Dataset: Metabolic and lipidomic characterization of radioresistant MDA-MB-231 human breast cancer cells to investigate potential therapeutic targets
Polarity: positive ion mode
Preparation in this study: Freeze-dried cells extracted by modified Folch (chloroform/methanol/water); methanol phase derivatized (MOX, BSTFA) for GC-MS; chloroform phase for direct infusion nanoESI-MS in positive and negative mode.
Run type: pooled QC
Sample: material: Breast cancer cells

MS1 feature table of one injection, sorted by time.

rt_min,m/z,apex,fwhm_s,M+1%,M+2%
0.74,575.5,1.8e4,5,-,-
0.74,598.9,1.8e4,9,-,-
0.74,613.9,1.7e4,4,-,-
0.74,1168.3,2.6e4,6,-,-
0.74,1096.9,1.9e4,1,-,-
0.74,1013.9,3.2e4,1,44,-
0.74,522.6,2.5e4,1,-,-
0.74,825.3,2.1e4,4,-,-
0.74,607.0,1.9e4,8,-,-
0.74,1015.4,2.3e4,2,-,-
0.74,806.6,2.2e4,2,-,-
0.74,641.3,2.1e4,10,-,-
0.74,563.8,2.1e4,3,-,-
0.74,704.3,2.1e4,3,-,-
0.74,897.2,2.0e4,4,-,-
0.74,1015.8,2.0e4,2,-,-
0.74,579.9,1.8e4,5,-,-
0.74,627.5,1.7e4,1,-,-
0.74,805.1,3.0e4,7,-,-
0.74,817.2,2.7e4,10,-,-
0.74,774.8,2.3e4,6,-,-
0.74,670.9,2.0e4,3,-,-
0.74,624.3,1.9e4,5,-,-
0.74,827.0,1.8e4,4,-,-
0.74,791.1,1.8e4,2,-,-
0.75,564.2,3.2e4,2,-,-
0.75,1036.6,2.4e4,8,-,-
0.75,1038.2,2.3e4,1,-,-
0.75,563.9,1.8e4,1,-,-
0.75,789.5,3.2e4,4,-,-
0.75,744.4,2.1e4,8,-,-
0.75,1033.6,1.8e4,6,-,-
0.75,1016.5,1.7e4,1,-,-
0.75,733.7,2.9e4,2,-,-
0.75,615.4,2.2e4,2,-,-
0.75,590.7,2.1e4,5,-,-
0.75,689.1,1.7e4,1,-,-
0.75,809.5,2.4e4,7,-,-
0.75,825.0,2.2e4,16,-,-
0.75,622.7,2.2e4,2,-,-
0.75,640.1,1.9e4,7,-,-
0.75,836.0,1.8e4,5,74,-
0.75,812.0,1.7e4,3,-,-
0.75,609.8,3.0e4,11,-,-
0.75,832.5,2.3e4,7,-,-
0.75,1036.0,2.1e4,1,-,-
0.75,504.6,2.0e4,6,-,-
0.75,943.9,1.8e4,6,-,-
0.75,1043.6,1.7e4,2,-,-
0.76,734.5,3.5e4,7,48,-
0.76,833.2,2.8e4,1,-,-
0.76,508.6,2.7e4,2,-,-
0.76,816.2,2.5e4,5,-,-
0.76,590.8,2.2e4,3,-,-
0.76,896.5,2.2e4,1,-,-
0.76,608.0,2.1e4,3,-,-
0.76,537.1,2.0e4,5,-,-
0.76,799.2,2.6e4,4,-,-
0.76,762.8,2.5e4,5,-,-
0.76,792.5,2.3e4,16,-,-
0.76,834.8,2.1e4,15,-,-
0.76,706.5,2.1e4,3,-,-
0.76,772.4,1.8e4,3,-,-
0.76,676.3,1.9e4,4,-,-
0.76,769.4,1.9e4,4,-,-
0.76,707.3,1.7e4,1,-,-
0.76,676.1,1.7e4,9,-,-
0.76,1169.4,2.5e4,9,-,-
0.76,824.5,2.3e4,3,-,-
0.76,613.0,2.2e4,12,-,-
0.76,1168.9,1.9e4,3,-,-
0.76,985.4,2.7e4,9,-,-
0.76,790.9,2.3e4,12,-,-
0.76,832.1,2.2e4,10,-,-
0.76,798.8,2.2e4,11,-,-
0.76,593.2,2.1e4,0,-,-
0.76,810.7,1.9e4,4,-,-
0.76,531.8,1.7e4,1,-,-
0.76,796.9,1.7e4,6,-,-
0.76,833.5,1.7e4,3,-,-
0.77,626.0,2.2e4,7,-,-
0.77,799.5,2.2e4,9,-,-
0.77,612.3,2.1e4,5,-,-
0.77,1072.4,1.8e4,2,-,-
0.77,894.8,1.7e4,2,-,-
0.77,785.0,3.5e4,16,-,-
0.77,718.6,2.6e4,2,-,-
0.77,1037.3,2.4e4,5,-,-
0.77,614.8,2.2e4,4,-,-
0.77,562.5,2.2e4,5,-,-
0.77,1042.2,1.8e4,2,76,-
0.77,814.9,3.1e4,3,-,-
0.77,895.8,2.9e4,12,-,-
0.77,808.5,2.5e4,5,-,-
0.77,625.1,2.2e4,11,-,-
0.77,1035.4,2.1e4,3,-,-
0.77,504.6,2.0e4,4,-,-
0.77,832.1,2.0e4,4,-,-
0.77,811.4,1.9e4,10,-,-
0.77,805.9,1.8e4,3,63,-
0.77,791.8,1.7e4,1,-,-
0.77,798.9,2.6e4,8,-,-
0.77,772.8,1.9e4,2,-,-
0.77,842.8,1.9e4,6,-,-
0.77,537.3,1.9e4,5,50,-
0.77,733.0,1.9e4,2,-,-
0.77,616.5,1.9e4,5,-,-
0.77,680.1,1.8e4,3,58,-
0.77,577.2,2.3e4,2,-,-
0.77,797.2,2.2e4,4,-,-
0.77,1034.1,2.2e4,2,-,-
0.77,607.3,2.0e4,10,-,-
0.77,747.7,1.8e4,2,-,-
0.78,720.8,3.5e4,3,-,-
0.78,532.4,2.5e4,2,-,-
0.78,809.4,2.3e4,9,-,-
0.78,748.4,2.6e4,4,36,-
0.78,626.7,2.3e4,16,-,-
0.78,812.5,2.1e4,6,-,-
0.78,752.4,2.0e4,6,-,-
0.78,752.6,2.0e4,2,-,-
0.78,579.8,2.0e4,7,-,-
0.78,1014.9,1.9e4,3,-,-
0.78,623.0,1.9e4,4,-,-
0.78,1104.0,1.8e4,1,-,-
0.78,639.4,1.8e4,3,-,-
0.78,703.5,2.5e4,10,-,-
0.78,896.5,2.5e4,4,51,-
0.78,610.6,2.4e4,1,-,-
0.78,687.6,2.2e4,5,-,-
0.78,834.1,2.0e4,5,-,-
0.78,643.0,1.9e4,3,-,-
0.78,825.3,1.8e4,5,-,-
0.78,615.4,1.7e4,4,-,-
0.78,1009.3,3.6e4,11,-,-
0.78,818.5,3.4e4,1,-,-
0.78,1032.2,1.7e4,1,-,-
0.79,895.9,3.1e4,4,-,-
0.79,626.2,2.0e4,3,-,-
0.79,824.0,1.8e4,3,-,-
0.79,1168.4,1.7e4,3,-,-
0.79,814.8,2.9e4,5,-,-
0.79,895.2,2.8e4,2,-,-
0.79,835.0,2.0e4,4,-,-
0.79,754.5,1.9e4,3,-,-
0.79,1044.0,1.8e4,5,-,-
0.79,721.7,1.7e4,2,-,-
0.79,610.4,3.2e4,10,-,-
0.79,686.5,1.8e4,2,-,-
0.79,789.5,2.9e4,2,-,-
0.79,796.5,2.6e4,3,51,-
0.79,577.3,2.1e4,5,-,-
0.79,943.8,1.8e4,8,-,-
0.79,790.2,3.1e4,8,-,-
0.79,564.2,2.2e4,5,-,-
0.79,1056.8,2.0e4,1,-,-
0.79,1039.6,1.9e4,5,-,-
0.79,772.9,1.7e4,3,-,-
0.80,594.1,2.7e4,4,-,-
0.80,834.3,2.5e4,10,-,-
0.80,686.2,2.1e4,6,-,-
0.80,614.0,1.8e4,1,-,-
0.80,613.1,2.4e4,1,-,-
0.80,704.6,2.2e4,3,-,-
0.80,625.5,1.7e4,3,-,-
0.80,734.6,2.7e4,8,59,-
0.80,768.5,2.5e4,14,65,-
0.80,833.0,2.4e4,7,-,-
0.80,794.7,2.3e4,2,-,-
0.80,608.2,2.3e4,3,-,-
0.80,776.3,2.0e4,13,-,-
0.80,591.2,1.7e4,9,-,-
0.80,576.4,2.6e4,8,-,-
0.80,612.2,2.3e4,6,-,-
0.80,777.0,2.1e4,13,-,-
0.80,841.0,1.8e4,1,-,-
0.80,810.6,2.4e4,4,-,-
0.80,795.4,1.9e4,5,-,-
0.80,776.6,1.9e4,15,-,-
0.80,826.5,1.7e4,9,84,-
0.81,631.0,2.3e4,2,-,-
0.81,624.3,1.8e4,7,-,-
0.81,778.0,1.8e4,4,-,-
0.81,592.3,2.4e4,7,-,-
0.81,1036.9,2.0e4,3,75,-
0.81,578.6,2.9e4,2,-,-
0.81,624.7,2.4e4,3,-,-
0.81,768.3,2.3e4,5,-,-
0.81,719.5,2.1e4,9,-,-
0.81,793.2,1.8e4,4,-,-
0.81,843.6,1.7e4,2,-,-
0.81,608.7,2.8e4,9,-,-
0.81,706.5,2.2e4,5,-,-
0.81,593.1,2.7e4,3,-,-
0.81,703.4,2.3e4,14,-,-
0.81,718.7,2.0e4,5,-,-
0.81,675.7,2.0e4,7,-,-
0.82,610.0,2.9e4,11,-,-
0.82,823.0,2.7e4,12,-,-
0.82,595.2,2.7e4,2,-,-
0.82,508.9,2.2e4,2,-,-
0.82,642.1,2.0e4,9,-,-
0.82,640.7,1.8e4,7,-,-
0.82,684.2,1.7e4,2,-,-
0.82,1013.8,3.3e4,2,67,-
0.82,834.7,2.6e4,2,-,-
0.82,986.5,2.0e4,5,-,-
0.82,504.5,2.0e4,3,-,-
0.82,641.5,2.0e4,5,-,-
0.82,829.8,1.8e4,3,-,-
0.82,805.2,3.0e4,7,-,-
0.82,897.0,2.4e4,3,-,-
0.82,1036.0,1.8e4,1,-,-
0.82,562.7,2.2e4,1,-,-
0.82,626.4,1.8e4,3,-,-
0.82,580.6,1.8e4,2,-,-
0.83,784.9,2.8e4,0,-,-
0.83,733.6,2.7e4,2,-,-
0.83,564.1,2.5e4,8,-,-
0.83,776.2,2.2e4,2,-,-
0.83,778.3,1.9e4,7,-,-
0.83,1034.2,1.9e4,12,-,-
0.83,531.8,1.8e4,1,-,-
0.83,706.5,2.1e4,7,-,-
0.83,596.2,2.0e4,2,-,-
0.83,808.5,2.3e4,6,-,-
0.83,613.2,1.7e4,1,-,-
0.83,985.4,2.8e4,11,-,-
0.83,814.8,2.9e4,2,-,-
0.83,733.1,2.8e4,4,67,-
0.83,1058.7,2.5e4,1,-,-
0.83,806.2,2.0e4,17,-,-
0.83,813.5,1.9e4,15,-,-
0.83,792.5,1.8e4,14,-,-
0.83,668.1,1.7e4,8,-,-
0.84,578.3,3.1e4,1,-,-
0.84,734.6,3.0e4,5,57,-
0.84,1040.7,2.2e4,1,-,-
0.84,825.0,2.1e4,6,-,-
0.84,824.1,2.0e4,6,-,-
0.84,796.1,1.9e4,9,-,-
0.84,627.5,1.9e4,7,-,-
0.84,671.1,1.8e4,5,-,-
0.84,777.3,1.7e4,7,-,-
0.84,816.4,2.7e4,4,-,-
0.84,782.6,2.7e4,12,-,-
0.84,834.8,2.1e4,13,-,-
0.84,679.9,2.0e4,4,-,-
0.84,806.1,2.0e4,14,-,-
0.84,623.5,1.9e4,9,-,-
0.84,614.4,1.9e4,3,-,-
0.84,563.5,3.4e4,2,-,-
0.84,895.6,3.1e4,10,-,-
0.84,809.5,2.2e4,4,-,-
0.84,719.6,2.2e4,6,-,-
0.84,615.1,2.1e4,2,-,-
0.84,766.4,1.8e4,5,-,-
0.84,565.0,1.7e4,3,-,-
0.84,680.3,2.2e4,4,-,-
0.84,590.9,2.0e4,4,-,-
0.84,590.6,1.8e4,4,-,-
0.84,895.8,3.2e4,6,-,-
0.84,578.3,2.9e4,1,-,-
0.84,733.7,2.8e4,2,-,-
0.84,1036.1,2.0e4,4,-,-
0.84,626.0,1.9e4,5,-,-
0.84,806.5,1.7e4,9,-,-
0.85,592.9,3.5e4,11,-,-
0.85,817.7,2.9e4,2,-,-
0.85,799.6,2.9e4,10,-,-
0.85,810.5,2.6e4,9,-,-
0.85,1033.6,2.0e4,7,-,-
0.85,1044.3,1.8e4,2,74,-
0.85,836.6,1.8e4,4,-,-
0.85,639.0,2.1e4,4,-,-
0.85,752.5,2.0e4,3,-,-
0.85,810.6,2.4e4,5,-,-
0.85,598.8,2.2e4,9,-,-
0.85,772.5,2.1e4,6,77,-
0.85,791.4,1.9e4,3,-,-
0.85,684.1,2.3e4,2,-,-
0.85,537.2,2.3e4,5,-,-
0.85,614.8,2.2e4,7,-,-
0.85,615.9,2.1e4,4,-,-
0.85,797.6,2.0e4,6,-,-
0.85,1044.6,1.8e4,5,-,-
0.85,632.7,1.8e4,5,-,-
0.85,640.9,1.8e4,17,-,-
0.85,718.4,3.0e4,10,-,-
0.85,783.7,2.7e4,6,-,-
0.85,823.3,2.2e4,8,-,-
0.85,748.4,2.2e4,10,-,-
0.85,747.3,2.2e4,2,-,-
0.85,1054.7,1.8e4,3,-,-
0.85,628.8,1.7e4,2,-,-
0.86,758.2,3.6e4,4,-,-
0.86,1169.3,3.3e4,1,-,-
0.86,562.6,2.3e4,1,-,-
0.86,1008.7,2.1e4,3,-,-
0.86,812.7,1.9e4,4,-,-
0.86,773.9,1.8e4,9,-,-
0.86,685.0,2.5e4,2,-,-
0.86,776.3,2.1e4,2,-,-
0.86,600.6,2.0e4,13,-,-
0.86,1035.3,2.0e4,2,-,-
0.86,576.5,2.9e4,8,-,-
0.86,1035.6,2.6e4,4,-,-
0.86,782.5,2.2e4,1,-,-
0.86,504.5,1.9e4,5,-,-
0.86,730.5,1.8e4,12,-,-
0.86,779.1,1.8e4,2,-,-
0.86,578.1,3.1e4,2,-,-
0.86,986.3,2.4e4,5,-,-
0.86,565.2,2.0e4,5,53,-
0.86,812.5,2.0e4,4,-,-
0.87,817.7,3.0e4,12,-,-
0.87,607.5,2.2e4,8,-,-
0.87,1069.3,2.2e4,1,-,-
0.87,1041.8,2.0e4,1,-,-
0.87,685.4,1.8e4,2,-,-
0.87,576.6,3.3e4,9,-,-
0.87,719.9,2.9e4,2,-,-
0.87,683.9,1.9e4,3,-,-
0.87,608.7,3.5e4,6,-,-
0.87,782.7,2.9e4,7,-,-
0.87,508.6,2.7e4,4,-,-
0.87,562.7,2.4e4,2,-,-
0.87,796.4,2.4e4,1,-,-
0.87,585.0,2.3e4,5,-,-
0.87,808.8,2.3e4,13,-,-
0.87,897.3,1.8e4,1,-,-
0.87,600.9,1.7e4,2,-,-
0.87,895.2,2.3e4,6,-,-
0.87,522.7,2.1e4,5,-,-
0.87,624.2,1.8e4,2,-,-
0.87,824.3,1.8e4,9,-,-
0.87,1007.1,1.7e4,2,-,-
0.87,1041.5,1.7e4,4,-,-
0.87,986.1,2.5e4,6,58,-
0.87,814.5,2.5e4,6,-,-
0.87,611.3,2.5e4,4,-,-
0.87,896.7,2.3e4,7,-,-
0.87,809.6,2.1e4,2,-,-
0.87,766.2,2.0e4,3,-,-
0.88,816.7,2.9e4,3,-,-
0.88,790.0,2.9e4,6,72,-
0.88,608.5,2.6e4,3,-,-
0.88,1169.4,2.4e4,3,-,-
0.88,624.8,2.3e4,4,-,-
0.88,671.3,1.9e4,13,-,-
0.88,795.4,1.8e4,2,-,-
0.88,627.8,1.7e4,2,-,-
0.88,894.8,2.5e4,6,-,-
0.88,578.2,2.2e4,3,-,-
0.88,523.7,1.9e4,2,-,-
0.88,842.9,1.9e4,5,-,-
0.88,807.2,1.8e4,5,-,-
0.88,835.2,2.5e4,2,-,-
0.88,782.9,2.2e4,2,-,-
0.88,533.1,2.0e4,5,-,-
0.88,794.9,1.8e4,6,-,-
0.88,1070.3,1.8e4,3,-,-
0.88,896.3,2.8e4,4,-,-
0.88,985.1,2.8e4,3,-,-
0.88,813.8,1.8e4,4,-,-
0.88,774.3,1.7e4,2,-,-
0.88,1015.6,1.7e4,3,-,-
0.88,734.6,3.1e4,5,-,-
0.88,1036.1,2.3e4,16,101,-
0.88,670.9,1.7e4,12,-,-
0.89,610.0,3.5e4,5,-,-
0.89,564.4,2.8e4,1,-,-
0.89,805.6,2.4e4,4,-,-
0.89,895.3,2.4e4,1,-,-
0.89,705.5,2.2e4,4,-,-
0.89,626.7,2.2e4,4,-,-
0.89,775.5,2.0e4,7,-,-
0.89,614.9,2.0e4,6,-,-
0.89,706.6,1.9e4,4,-,-
0.89,626.1,1.7e4,5,-,-
0.89,794.4,2.4e4,3,-,-
0.89,687.4,2.2e4,9,-,-
0.89,797.3,2.0e4,11,-,-
0.89,841.0,1.9e4,3,-,-
0.89,831.5,1.8e4,9,-,-
0.89,832.6,2.4e4,6,84,-
0.89,827.0,1.7e4,5,74,-
0.89,641.7,1.7e4,3,-,-
0.89,1036.4,2.6e4,8,90,-
0.89,595.6,2.4e4,7,-,-
0.89,986.6,2.3e4,2,-,-
0.89,615.3,2.1e4,2,-,-
0.89,676.6,2.0e4,0,-,-
0.89,829.9,1.8e4,1,-,-
0.89,704.0,1.8e4,3,-,-
0.89,1035.3,1.8e4,2,-,-
0.89,721.4,2.4e4,5,-,-
0.89,944.8,2.1e4,3,-,-
0.89,685.2,2.0e4,1,-,-
0.89,607.3,2.0e4,17,-,-
